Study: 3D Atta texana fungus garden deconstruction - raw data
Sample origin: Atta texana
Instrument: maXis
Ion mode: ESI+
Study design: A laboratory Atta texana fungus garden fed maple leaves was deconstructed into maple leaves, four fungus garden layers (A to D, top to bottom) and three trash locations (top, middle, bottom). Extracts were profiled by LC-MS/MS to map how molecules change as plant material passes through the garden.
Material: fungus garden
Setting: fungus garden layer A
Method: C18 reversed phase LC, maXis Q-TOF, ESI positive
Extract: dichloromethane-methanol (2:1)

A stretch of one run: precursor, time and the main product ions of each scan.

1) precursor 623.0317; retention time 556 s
M/Z, INTENSITY
289.9423, 5
331.9539, 11
351.9597, 8
393.9708, 19
413.9770, 14
415.9713, 13
455.9884, 21
457.9824, 9
475.9941, 22
477.9896, 40
540.0054, 100
541.0087, 10
558.0182, 29
623.0316, 91

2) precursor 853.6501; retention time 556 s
M/Z, INTENSITY
288.1602, 13
306.1689, 13
316.1570, 11
332.1486, 24
334.1649, 100
335.1695, 19
350.1517, 8
352.1746, 41
353.1801, 12
445.2715, 7
464.3058, 10
519.3404, 14
593.4061, 7
853.6454, 13

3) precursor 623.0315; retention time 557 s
M/Z, INTENSITY
331.9551, 10
351.9587, 10
353.9584, 7
393.9709, 24
413.9763, 16
415.9726, 13
455.9864, 22
457.9839, 7
475.9935, 22
477.9894, 39
540.0056, 89
541.0085, 12
558.0159, 35
623.0317, 100

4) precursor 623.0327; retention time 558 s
M/Z, INTENSITY
289.9444, 6
331.9541, 11
351.9644, 7
393.9706, 21
413.9753, 19
415.9699, 16
455.9873, 22
457.9812, 6
475.9952, 20
477.9893, 38
540.0057, 100
541.0106, 13
558.0160, 28
623.0320, 81

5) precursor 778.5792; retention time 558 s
M/Z, INTENSITY
95.0869, 3
165.1648, 2
184.0742, 33
185.0771, 3
203.1038, 3
213.1599, 2
217.1906, 3
287.2349, 3
433.3002, 3
575.5199, 2
775.5319, 4
775.5622, 5
776.5351, 5
778.5782, 100

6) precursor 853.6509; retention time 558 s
M/Z, INTENSITY
260.1636, 9
270.1484, 14
288.1641, 15
306.1691, 15
316.1550, 12
334.1653, 83
335.1644, 8
350.1627, 8
352.1749, 100
353.1791, 23
464.2980, 9
519.3414, 9
752.5599, 9
853.6503, 24

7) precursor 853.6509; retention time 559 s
M/Z, INTENSITY
270.1499, 10
288.1607, 20
306.1704, 28
316.1557, 15
334.1638, 90
335.1681, 21
352.1757, 100
353.1786, 17
389.2090, 7
464.3016, 7
519.3397, 6
538.3768, 6
752.5658, 11
853.6514, 24

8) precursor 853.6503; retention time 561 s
M/Z, INTENSITY
242.1550, 20
288.1604, 26
289.1618, 12
308.1504, 11
316.1556, 12
332.1458, 12
334.1642, 100
335.1641, 16
352.1747, 97
353.1822, 24
366.2376, 11
464.3032, 12
468.2992, 12
538.3758, 13

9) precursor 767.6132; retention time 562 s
M/Z, INTENSITY
195.0024, 42
210.0760, 10
244.1313, 11
280.1550, 9
290.1389, 22
294.1324, 8
306.1316, 10
308.1487, 100
309.1526, 20
326.1602, 10
382.2203, 10
424.2669, 13
554.4022, 10
666.5283, 11

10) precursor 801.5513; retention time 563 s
M/Z, INTENSITY
110.1039, 3
117.0950, 3
262.2322, 3
313.2818, 3
330.1041, 3
335.2638, 6
339.2878, 4
390.2079, 3
429.3691, 3
519.2934, 24
520.2985, 5
523.3254, 17
635.4647, 4
801.5451, 100

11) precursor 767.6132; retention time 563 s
M/Z, INTENSITY
195.0022, 44
242.0985, 6
244.1334, 14
251.0892, 6
262.1425, 15
280.1580, 9
290.1372, 16
308.1480, 100
309.1516, 20
326.1579, 9
452.3394, 10
512.3564, 6
573.4830, 6
767.6137, 7

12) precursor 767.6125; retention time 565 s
M/Z, INTENSITY
184.0747, 5
195.0033, 44
234.1461, 9
244.1343, 9
251.0910, 21
262.1433, 18
280.1553, 14
288.1225, 6
290.1358, 14
306.1358, 5
308.1490, 100
309.1523, 11
326.1593, 12
767.6225, 5

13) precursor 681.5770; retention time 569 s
M/Z, INTENSITY
163.1124, 6
168.1009, 6
190.1250, 13
192.1388, 19
218.1170, 4
236.1254, 16
262.1096, 12
264.1233, 100
264.2660, 5
265.1241, 28
280.1202, 8
282.1349, 37
282.2798, 21
300.2849, 6

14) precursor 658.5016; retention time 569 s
M/Z, INTENSITY
165.0948, 3
179.1099, 2
191.1056, 3
427.3522, 2
430.3703, 2
434.2484, 7
435.2538, 4
545.3640, 2
546.3730, 28
547.3834, 12
548.3805, 3
655.5024, 2
656.4855, 2
658.5023, 100

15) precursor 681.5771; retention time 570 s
M/Z, INTENSITY
163.1110, 5
190.1244, 9
192.1388, 22
218.1217, 7
236.1281, 11
246.1102, 5
254.1423, 5
262.0993, 5
264.1237, 100
264.2696, 5
265.1273, 10
282.1357, 29
282.2779, 12
283.1326, 6

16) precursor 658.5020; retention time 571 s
M/Z, INTENSITY
121.1017, 4
207.0665, 3
227.0907, 5
239.0913, 3
269.1322, 5
270.1366, 3
281.2187, 3
285.1233, 4
322.1289, 3
434.2495, 8
546.3735, 22
547.3842, 7
548.3726, 5
658.5010, 100

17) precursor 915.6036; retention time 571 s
M/Z, INTENSITY
520.2498, 9
551.2672, 12
552.2694, 6
579.2237, 24
592.2754, 7
593.2751, 15
594.2803, 7
607.2607, 7
621.2305, 19
638.2318, 8
639.2523, 28
640.2441, 9
659.3615, 7
915.6013, 100

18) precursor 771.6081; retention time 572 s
M/Z, INTENSITY
182.0793, 30
184.0713, 21
195.0022, 87
200.0898, 15
211.0619, 23
228.0870, 52
276.2672, 23
290.2852, 23
340.2104, 25
358.2189, 14
424.2654, 19
554.4056, 23
666.5303, 100
667.5291, 24

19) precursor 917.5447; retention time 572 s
M/Z, INTENSITY
533.2545, 20
551.2687, 45
552.2818, 29
579.2233, 90
580.2267, 34
593.2719, 52
621.2327, 54
623.2408, 27
638.2346, 22
639.2458, 100
640.2424, 32
641.2632, 27
915.6008, 93
917.5552, 42

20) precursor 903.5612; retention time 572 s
M/Z, INTENSITY
534.2687, 22
547.2285, 23
547.2607, 17
575.2634, 20
592.2610, 28
593.2722, 77
594.2778, 33
607.2488, 46
609.2683, 26
885.5450, 47
886.5502, 31
887.5615, 17
901.5504, 62
903.5527, 100

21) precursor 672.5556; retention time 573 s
M/Z, INTENSITY
111.0433, 4
163.1100, 4
165.0908, 100
166.0946, 10
177.0918, 3
181.1220, 37
182.1254, 5
203.1064, 7
205.1224, 4
217.1236, 13
385.2361, 3
427.3561, 8
429.3739, 7
609.4882, 3

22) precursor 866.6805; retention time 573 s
M/Z, INTENSITY
305.1497, 100
323.1582, 63
337.1746, 30
417.2742, 46
435.2844, 90
436.2858, 30
453.2966, 26
477.2984, 52
547.4111, 41
565.4172, 41
607.4274, 87
608.4362, 27
761.6017, 65
762.6068, 26

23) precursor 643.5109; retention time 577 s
M/Z, INTENSITY
177.0878, 100
178.0894, 10
179.1023, 3
191.1035, 2
193.1195, 65
249.1448, 3
265.1787, 6
305.2492, 2
337.2348, 43
338.2372, 7
353.2623, 3
409.2924, 3
497.3825, 14
498.3832, 2

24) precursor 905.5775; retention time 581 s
M/Z, INTENSITY
567.2573, 48
568.2631, 23
569.2011, 15
592.2640, 8
593.2700, 10
594.2708, 9
609.2842, 9
626.2746, 39
627.2834, 100
628.2302, 8
628.2819, 35
629.2195, 12
885.5635, 15
905.5737, 100

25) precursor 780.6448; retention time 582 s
M/Z, INTENSITY
184.0707, 23
233.1305, 7
279.1340, 18
297.1465, 7
391.2579, 100
392.2617, 15
393.2717, 7
409.2700, 17
521.3942, 44
522.3911, 9
624.4637, 7
651.5245, 9
735.5892, 21
736.5925, 10

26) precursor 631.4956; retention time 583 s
M/Z, INTENSITY
324.2052, 3
342.2216, 3
362.1921, 8
418.2498, 24
419.2567, 5
474.3131, 100
475.3162, 26
476.3224, 5
530.3738, 68
531.3813, 22
532.3830, 4
586.4370, 32
587.4437, 19

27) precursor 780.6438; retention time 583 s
M/Z, INTENSITY
184.0716, 14
251.1370, 8
279.1356, 18
297.1405, 11
391.2583, 100
392.2617, 23
409.2686, 19
410.2709, 5
521.3934, 39
522.3948, 12
577.4672, 5
651.5258, 9
735.5916, 24
736.5886, 13

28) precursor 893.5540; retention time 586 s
M/Z, INTENSITY
360.1426, 3
362.1566, 5
380.1701, 6
436.2301, 3
538.2318, 2
539.2407, 100
540.2417, 43
541.2454, 10
614.2563, 4
615.2574, 18
616.2623, 9
893.5510, 14

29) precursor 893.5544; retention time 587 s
M/Z, INTENSITY
360.1425, 3
362.1594, 7
380.1662, 2
538.2332, 3
539.2396, 100
540.2440, 35
541.2433, 8
542.2332, 3
583.2266, 2
614.2454, 3
615.2552, 17
616.2610, 6
893.5526, 12

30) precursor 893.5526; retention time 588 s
M/Z, INTENSITY
362.1558, 3
380.1675, 3
539.2405, 100
540.2449, 39
541.2457, 7
583.2291, 3
614.2547, 3
615.2576, 18
616.2595, 7
893.5515, 14

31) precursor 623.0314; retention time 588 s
M/Z, INTENSITY
125.9910, 15
168.0002, 15
204.9736, 18
311.9438, 11
331.9545, 11
351.9637, 14
393.9660, 25
413.9776, 14
475.9987, 22
477.9902, 47
540.0101, 85
541.0096, 19
558.0203, 24
623.0317, 100

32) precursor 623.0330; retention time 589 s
M/Z, INTENSITY
125.9936, 14
289.9463, 15
331.9548, 17
351.9555, 14
393.9756, 16
413.9726, 20
415.9702, 18
455.9828, 11
457.9863, 9
475.9930, 23
477.9892, 24
540.0044, 100
558.0159, 25
623.0295, 80

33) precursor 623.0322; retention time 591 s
M/Z, INTENSITY
290.9255, 13
331.9575, 16
333.9522, 12
371.9657, 14
393.9707, 33
413.9759, 16
415.9695, 20
455.9760, 16
475.9943, 24
477.9911, 52
540.0076, 98
541.0131, 14
558.0200, 19
623.0319, 100

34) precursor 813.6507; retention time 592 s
M/Z, INTENSITY
228.0821, 27
238.0681, 27
262.2545, 34
294.1311, 34
298.2696, 24
312.1407, 36
350.1969, 52
368.2079, 29
424.2673, 100
425.2706, 36
442.2805, 35
480.3267, 81
554.4091, 55
636.5900, 48

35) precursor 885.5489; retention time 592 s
M/Z, INTENSITY
311.1093, 7
533.2518, 57
534.2576, 26
560.2540, 6
592.2657, 51
593.2737, 100
594.2722, 58
609.2690, 12
610.2634, 6
662.6006, 6
680.6265, 7
867.5466, 55
868.5514, 30
885.5519, 51

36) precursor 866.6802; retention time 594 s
M/Z, INTENSITY
533.2543, 53
592.2664, 49
593.2744, 100
594.2761, 3
761.6033, 3

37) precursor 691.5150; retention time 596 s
M/Z, INTENSITY
105.0707, 7
134.1099, 8
147.1162, 9
161.1311, 9
176.1439, 7
191.1060, 8
209.1241, 7
211.1467, 7
573.4972, 8
577.5169, 12
579.3854, 16
595.4741, 15
689.4961, 32
691.5117, 100

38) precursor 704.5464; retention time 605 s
M/Z, INTENSITY
188.1108, 19
190.1215, 45
245.1154, 40
276.1581, 20
286.1451, 88
287.1544, 20
304.1551, 80
322.1632, 100
350.1595, 47
434.2879, 44
462.2900, 47
701.6416, 52
702.6524, 39
704.5436, 31

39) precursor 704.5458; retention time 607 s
M/Z, INTENSITY
190.1247, 19
245.1137, 18
286.1439, 79
304.1547, 53
305.1599, 14
322.1667, 100
323.1703, 23
350.1625, 49
434.2955, 42
462.2859, 25
463.2858, 20
546.4176, 19
701.6465, 27
702.6497, 14

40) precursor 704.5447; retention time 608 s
M/Z, INTENSITY
190.1220, 39
245.1171, 16
286.1450, 75
287.1480, 14
304.1555, 48
305.1580, 19
322.1664, 100
323.1657, 20
350.1590, 75
434.2904, 38
462.2828, 30
463.2895, 14
701.6472, 14
704.5442, 21

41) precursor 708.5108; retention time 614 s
M/Z, INTENSITY
439.2029, 20
440.2094, 4
495.2646, 97
496.2692, 30
497.2719, 8
551.3286, 100
552.3312, 30
553.3340, 8
607.3916, 83
608.3947, 36
609.3954, 7
663.4538, 45
664.4551, 24
665.4624, 4

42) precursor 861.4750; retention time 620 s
M/Z, INTENSITY
107.0861, 4
131.0351, 5
174.1610, 4
177.1292, 4
201.1343, 4
283.0297, 4
287.1232, 4
301.2093, 6
333.1754, 4
523.2321, 4
583.2441, 14
605.2396, 18
606.2695, 5
861.4713, 100

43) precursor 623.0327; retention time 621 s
M/Z, INTENSITY
287.9518, 7
331.9500, 14
351.9596, 13
393.9689, 23
395.9705, 7
413.9782, 13
415.9733, 11
455.9907, 20
475.9950, 15
477.9883, 37
540.0035, 80
541.0052, 14
558.0131, 33
623.0308, 100

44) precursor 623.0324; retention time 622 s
M/Z, INTENSITY
289.9430, 10
331.9544, 9
351.9594, 14
393.9688, 26
413.9797, 9
415.9713, 13
455.9867, 9
475.9897, 20
477.9850, 34
540.0062, 100
541.0076, 17
558.0110, 26
602.0193, 8
623.0359, 69

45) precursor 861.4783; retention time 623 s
M/Z, INTENSITY
189.1190, 6
335.2216, 6
501.2157, 6
503.2928, 7
547.2484, 6
583.2584, 15
587.2677, 6
605.2393, 33
625.2687, 15
626.2759, 7
631.4814, 6
637.4620, 6
779.9810, 6
861.4717, 100

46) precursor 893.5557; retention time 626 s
M/Z, INTENSITY
539.2412, 100
540.2444, 41
541.2465, 7
555.2334, 4
583.2298, 8
611.2447, 3
612.2590, 4
614.2388, 4
615.2542, 35
616.2560, 16
617.2644, 4
889.5709, 3
890.5726, 4
893.5510, 39

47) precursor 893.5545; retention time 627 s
M/Z, INTENSITY
539.2419, 100
540.2433, 31
541.2484, 11
552.2350, 3
583.2312, 4
610.2387, 3
611.2397, 5
612.2513, 7
614.2617, 3
615.2587, 27
616.2590, 14
617.2699, 3
890.5570, 2
893.5540, 20

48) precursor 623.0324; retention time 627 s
M/Z, INTENSITY
269.9383, 11
289.9415, 14
351.9600, 11
393.9695, 17
395.9613, 9
413.9740, 10
415.9676, 18
455.9867, 26
475.9915, 13
477.9883, 40
540.0069, 100
541.0117, 9
558.0198, 39
623.0318, 91

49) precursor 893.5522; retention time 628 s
M/Z, INTENSITY
539.2415, 100
540.2454, 34
541.2495, 9
551.2275, 9
552.2393, 4
570.2532, 3
583.2343, 7
611.2509, 10
612.2482, 6
615.2592, 31
616.2634, 9
889.5370, 4
890.5486, 5
893.5538, 25

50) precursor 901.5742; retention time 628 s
M/Z, INTENSITY
531.2448, 17
563.2291, 38
564.2352, 17
591.2586, 100
592.2654, 41
593.2650, 15
607.2466, 22
622.2766, 23
623.2816, 80
624.2485, 19
624.2817, 18
625.2616, 15
869.5609, 22
901.5751, 29

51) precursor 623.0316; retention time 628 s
M/Z, INTENSITY
287.9456, 10
331.9580, 10
351.9575, 8
393.9719, 27
413.9774, 15
415.9731, 10
455.9897, 18
475.9981, 25
477.9929, 44
540.0099, 76
541.0052, 7
558.0121, 30
602.0350, 8
623.0340, 100

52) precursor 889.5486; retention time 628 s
M/Z, INTENSITY
539.2412, 100
540.2416, 19
551.2289, 23
552.2341, 15
593.2828, 29
594.2768, 15
609.2733, 6
610.2409, 14
611.2475, 48
612.2513, 27
615.2623, 40
887.4917, 8
887.5548, 7
889.5474, 29

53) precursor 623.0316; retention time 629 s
M/Z, INTENSITY
204.9767, 10
289.9403, 13
333.9392, 8
393.9732, 14
395.9725, 8
415.9767, 20
455.9869, 28
475.9919, 23
477.9932, 35
478.9944, 9
540.0041, 97
541.0071, 14
558.0140, 43
623.0311, 100

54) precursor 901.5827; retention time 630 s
M/Z, INTENSITY
520.2510, 30
531.2433, 22
563.2730, 18
591.2572, 100
592.2686, 42
593.2715, 19
606.2817, 54
607.2731, 25
622.2807, 18
623.2876, 50
624.2818, 25
675.3190, 21
886.5605, 19
901.5865, 44

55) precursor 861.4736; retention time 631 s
M/Z, INTENSITY
159.1168, 7
271.9824, 6
275.1643, 7
287.1227, 6
309.1813, 6
316.9865, 6
488.2533, 7
583.2462, 25
605.2421, 11
606.2470, 18
615.5933, 6
626.1948, 8
859.6436, 9
861.4788, 100

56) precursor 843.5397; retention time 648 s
M/Z, INTENSITY
130.0693, 5
149.1380, 7
163.1408, 5
282.2453, 5
503.2447, 37
504.2470, 13
521.2609, 16
522.2516, 5
537.2482, 6
565.2468, 100
566.2467, 46
567.2373, 7
841.7258, 5
843.5368, 6

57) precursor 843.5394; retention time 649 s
M/Z, INTENSITY
133.0876, 5
167.0689, 5
262.2422, 5
491.2100, 9
502.2355, 4
503.2471, 80
504.2430, 17
521.2566, 11
564.2274, 5
565.2442, 100
566.2477, 32
615.4860, 5
772.5244, 5
843.5479, 5

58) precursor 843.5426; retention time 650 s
M/Z, INTENSITY
151.1113, 4
210.0896, 4
461.3254, 5
503.2411, 45
504.2520, 17
505.2462, 10
521.2640, 8
522.2441, 5
565.2446, 100
566.2500, 30
567.2534, 4
568.2583, 4
615.4935, 6
840.6111, 4

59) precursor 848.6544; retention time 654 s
M/Z, INTENSITY
149.1319, 6
191.1747, 6
323.9824, 7
447.2169, 5
503.2442, 10
559.2873, 6
566.2498, 7
716.5662, 5
734.5115, 5
846.6565, 9
848.6522, 100

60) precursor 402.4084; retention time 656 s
M/Z, INTENSITY
137.1378, 5
151.0752, 5
167.0305, 5
181.0943, 6
254.1314, 5
270.2774, 6
284.9470, 4
400.2777, 5
400.3126, 6
402.4077, 100

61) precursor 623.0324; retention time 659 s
M/Z, INTENSITY
290.9312, 12
329.9592, 13
351.9642, 19
371.9705, 13
393.9680, 19
413.9767, 15
415.9712, 15
455.9912, 25
457.9816, 21
475.9969, 30
477.9846, 40
540.0084, 100
558.0136, 33
623.0286, 95

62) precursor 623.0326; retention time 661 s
M/Z, INTENSITY
265.9424, 10
287.9463, 11
329.9532, 13
331.9576, 21
393.9761, 23
413.9755, 15
455.9825, 25
457.9871, 12
475.9971, 30
477.9872, 35
540.0076, 70
541.0048, 15
558.0096, 21
623.0306, 100

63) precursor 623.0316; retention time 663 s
M/Z, INTENSITY
99.9949, 12
168.0005, 14
352.9420, 12
393.9775, 27
413.9791, 25
415.9742, 22
455.9805, 13
475.9921, 27
477.9831, 32
478.9918, 12
540.0056, 100
541.0146, 12
558.0203, 35
623.0307, 87

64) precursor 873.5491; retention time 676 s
M/Z, INTENSITY
206.0584, 4
304.0166, 3
503.2491, 5
517.2125, 4
534.2523, 5
535.2297, 59
536.2371, 12
593.2783, 12
594.2514, 31
595.2542, 100
596.2563, 24
597.2608, 4
871.5688, 11
873.5473, 31

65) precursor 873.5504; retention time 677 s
M/Z, INTENSITY
533.2522, 2
535.2323, 50
536.2381, 23
537.2421, 4
593.2574, 3
594.2490, 22
595.2531, 100
596.2549, 38
597.2602, 7
871.5750, 4
873.5541, 39

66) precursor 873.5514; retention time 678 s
M/Z, INTENSITY
517.2245, 3
533.2431, 4
535.2332, 59
536.2346, 17
537.2405, 9
563.2275, 4
593.2667, 5
594.2497, 27
595.2569, 100
595.3743, 2
596.2618, 42
597.2647, 8
598.2576, 2
873.5520, 46

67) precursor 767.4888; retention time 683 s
M/Z, INTENSITY
109.1056, 7
120.0887, 7
123.1175, 6
153.0903, 7
177.1154, 8
195.0026, 100
196.0138, 6
198.9749, 7
402.3480, 6
519.4719, 6
573.4786, 11
576.5129, 8
595.4496, 8
725.5223, 6

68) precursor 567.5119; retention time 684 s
M/Z, INTENSITY
148.1225, 5
281.2967, 13
282.2796, 95
283.2831, 13
299.3055, 10
300.3105, 5
309.3302, 17
310.3093, 100
311.3152, 28
327.3455, 6
328.3467, 5
564.6040, 10
565.6013, 7
567.5110, 22

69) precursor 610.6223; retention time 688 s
M/Z, INTENSITY
281.2960, 20
282.2791, 100
283.2838, 20
299.3077, 33
300.3082, 8
309.3264, 12
310.3103, 77
311.3133, 16
312.3186, 3
327.3356, 32
328.3412, 8
565.5677, 11
566.5750, 6
567.5660, 2

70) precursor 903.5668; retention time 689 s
M/Z, INTENSITY
448.2298, 5
522.2163, 4
524.2242, 4
536.2393, 8
537.2441, 11
538.2429, 6
553.2184, 100
554.2272, 20
607.2562, 22
608.2566, 10
625.2635, 5
629.2336, 26
886.5583, 16
887.5667, 5

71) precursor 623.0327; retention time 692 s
M/Z, INTENSITY
269.9384, 17
331.9495, 14
351.9582, 17
393.9706, 68
413.9751, 43
415.9675, 18
455.9906, 18
457.9749, 22
475.9903, 31
477.9875, 46
540.0037, 100
541.0078, 23
558.0160, 36
623.0330, 86

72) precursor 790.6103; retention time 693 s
M/Z, INTENSITY
191.1784, 5
198.9734, 19
284.2917, 7
299.1883, 6
308.1849, 5
340.2806, 7
418.2527, 7
420.2704, 19
573.4890, 6
722.6190, 100
723.6321, 73
742.4440, 6

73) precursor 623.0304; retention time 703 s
M/Z, INTENSITY
99.9980, 12
167.0560, 11
185.9494, 13
311.9451, 15
351.9588, 11
393.9703, 13
413.9759, 14
415.9705, 20
455.9752, 19
475.9935, 12
477.9925, 48
540.0027, 87
558.0075, 20
623.0312, 100

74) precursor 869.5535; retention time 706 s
M/Z, INTENSITY
333.2058, 5
533.2556, 38
534.2514, 11
537.3375, 5
561.2399, 5
592.2624, 23
593.2725, 100
594.2766, 14
595.2713, 8
869.5576, 45

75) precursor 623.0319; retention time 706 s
M/Z, INTENSITY
167.0585, 12
247.9343, 18
269.9331, 17
290.9346, 11
334.9348, 12
351.9631, 16
393.9751, 33
415.9771, 11
455.9920, 17
475.9998, 25
477.9908, 48
540.0075, 100
621.4128, 16
623.0405, 79

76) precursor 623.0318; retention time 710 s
M/Z, INTENSITY
204.9730, 9
239.0948, 12
331.9470, 14
353.9398, 11
393.9659, 25
395.9642, 12
415.9892, 18
455.9830, 13
475.9862, 15
477.9850, 38
540.0002, 100
541.0143, 14
558.0132, 18
623.0317, 99

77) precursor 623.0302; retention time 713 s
M/Z, INTENSITY
289.9438, 10
331.9551, 11
351.9666, 11
393.9729, 22
413.9786, 18
415.9715, 12
455.9799, 18
475.9930, 22
477.9905, 50
496.0075, 10
540.0099, 99
541.0058, 15
558.0106, 27
623.0283, 100

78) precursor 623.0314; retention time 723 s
M/Z, INTENSITY
289.9427, 15
291.9345, 8
329.9579, 12
351.9597, 8
393.9739, 17
413.9783, 10
415.9750, 11
455.9884, 13
457.9826, 11
475.9951, 36
477.9873, 46
540.0060, 100
558.0190, 26
623.0327, 63

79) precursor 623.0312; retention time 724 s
M/Z, INTENSITY
186.9654, 7
269.9344, 7
331.9519, 20
333.9521, 8
351.9616, 10
393.9702, 24
413.9783, 10
455.9893, 17
475.9892, 20
477.9865, 40
540.0068, 85
558.0167, 30
559.0186, 9
623.0319, 100

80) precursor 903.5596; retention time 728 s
M/Z, INTENSITY
503.2426, 15
521.2505, 11
537.2518, 29
538.2560, 35
539.2615, 12
565.2460, 36
566.2486, 13
607.2537, 19
624.2547, 12
625.2658, 100
626.2661, 35
885.5519, 18
886.5562, 11
903.5620, 56

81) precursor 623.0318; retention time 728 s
M/Z, INTENSITY
289.9441, 9
331.9551, 12
351.9592, 12
393.9702, 22
413.9777, 20
415.9721, 14
455.9908, 21
475.9918, 26
477.9902, 48
478.9934, 8
540.0069, 100
541.0120, 14
558.0175, 32
623.0333, 99

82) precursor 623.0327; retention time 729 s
M/Z, INTENSITY
289.9426, 5
331.9558, 13
351.9596, 9
393.9704, 19
413.9768, 12
415.9736, 15
455.9869, 20
457.9828, 6
475.9939, 18
477.9897, 34
540.0070, 100
541.0115, 8
558.0168, 30
623.0325, 93

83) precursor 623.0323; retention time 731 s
M/Z, INTENSITY
331.9563, 11
351.9610, 11
353.9536, 7
393.9709, 22
413.9767, 15
415.9732, 12
455.9882, 19
457.9845, 8
475.9914, 20
477.9909, 36
540.0072, 100
541.0094, 10
558.0183, 32
623.0319, 92

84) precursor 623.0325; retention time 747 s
M/Z, INTENSITY
289.9444, 8
331.9521, 12
351.9590, 10
393.9705, 23
413.9765, 15
415.9729, 15
455.9872, 19
457.9845, 6
475.9930, 22
477.9889, 41
540.0059, 100
541.0068, 12
558.0153, 32
623.0310, 94

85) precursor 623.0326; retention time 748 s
M/Z, INTENSITY
289.9420, 5
331.9529, 11
351.9596, 9
393.9702, 21
413.9763, 12
415.9721, 14
455.9868, 19
457.9824, 5
475.9919, 21
477.9890, 39
540.0058, 100
541.0085, 11
558.0175, 31
623.0319, 85

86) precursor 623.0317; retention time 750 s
M/Z, INTENSITY
289.9435, 6
331.9530, 10
351.9609, 6
393.9702, 22
413.9778, 13
415.9717, 13
455.9874, 17
457.9841, 6
475.9938, 21
477.9888, 36
540.0065, 99
541.0096, 12
558.0160, 33
623.0312, 100

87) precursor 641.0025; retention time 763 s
M/Z, INTENSITY
248.9004, 8
250.9296, 11
270.9863, 7
299.0708, 8
351.0340, 8
531.1489, 10
540.0274, 14
545.7126, 9
546.8010, 8
582.0120, 10
591.1284, 7
602.0253, 100
603.0295, 9
622.0289, 9

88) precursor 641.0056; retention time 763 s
M/Z, INTENSITY
149.0569, 5
225.0424, 5
226.1206, 5
335.9543, 6
515.4863, 6
519.0095, 7
519.6611, 9
530.8150, 7
539.9096, 5
540.0152, 7
561.9951, 6
602.0220, 100
603.0462, 13
622.0300, 33

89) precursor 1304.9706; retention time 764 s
M/Z, INTENSITY
140.0726, 5
622.0400, 28
623.0239, 10
683.9503, 7
701.9625, 100
702.9658, 14
703.9572, 45
704.9614, 6
711.9830, 6
721.9504, 6
943.6642, 6
952.4633, 5
1012.1252, 5
1304.9866, 21

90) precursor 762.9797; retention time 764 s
M/Z, INTENSITY
500.1652, 7
540.0095, 30
602.0228, 61
622.0280, 19
637.9664, 7
641.0101, 8
677.9662, 45
695.9750, 100
696.9863, 11
705.9838, 8
711.9698, 8
721.9574, 31
739.9620, 48
740.9685, 13

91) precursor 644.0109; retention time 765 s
M/Z, INTENSITY
111.0750, 7
335.0050, 6
518.9819, 7
538.0208, 6
544.2197, 6
577.3698, 7
579.9500, 8
582.0180, 7
583.0318, 9
590.9862, 7
602.0274, 35
622.0236, 11
638.0101, 7
644.0085, 100
